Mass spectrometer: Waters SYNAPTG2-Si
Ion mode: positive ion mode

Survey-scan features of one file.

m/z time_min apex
424.366 9.21 1.4e4
522.360 9.24 3.1e4
335.259 9.24 2.4e4
253.253 9.24 1.5e4
526.434 9.26 1.3e4
482.406 9.26 1.2e4
270.280 9.28 9.3e4
256.265 9.36 1.3e5
271.265 9.40 2.1e5
331.286 9.42 1.2e5
369.244 9.42 2.3e4
239.238 9.42 2.2e4
313.484 9.42 1.4e4
353.269 9.43 2.8e5
314.280 9.43 1.9e5
313.278 9.45 3.7e5
524.373 9.50 2.2e4
399.358 9.58 2.3e4
326.310 9.65 1.4e4
337.276 9.70 2.7e5
271.268 9.70 2.6e5
272.268 9.72 8.9e4
284.296 9.72 7.1e4
315.289 9.72 6.4e4
239.239 9.72 2.6e4
297.281 9.74 2.5e5
257.249 9.74 8.8e4
413.269 9.77 3.8e4
228.269 9.77 3.1e4
391.287 9.77 2.7e4
149.022 9.77 1.7e4
285.290 9.77 1.3e4
228.271 9.79 2.6e4
163.039 9.79 2.5e4
381.303 9.80 2.9e5
342.311 9.80 1.7e5
341.310 9.82 3.4e5
267.268 9.82 3.0e4
300.298 9.84 3.7e4
359.318 9.86 2.0e5
382.303 9.86 9.2e4
397.276 9.87 4.0e4
383.317 10.04 2.5e4
304.302 10.07 3.4e4
419.318 10.19 1.4e4
441.301 10.24 1.5e4
343.322 10.26 8.0e4
267.268 10.26 3.1e4
593.444 10.26 1.4e4
312.327 10.26 1.2e4
365.310 10.28 3.1e5
366.308 10.28 1.3e5
285.281 10.28 6.9e4
571.430 10.28 1.2e4
299.298 10.30 2.6e5
325.312 10.30 1.7e5
360.324 10.31 4.6e4
338.344 10.33 2.6e5
256.301 10.58 3.6e4
419.351 11.30 1.4e4
475.416 11.33 1.8e4
298.349 11.72 1.5e5
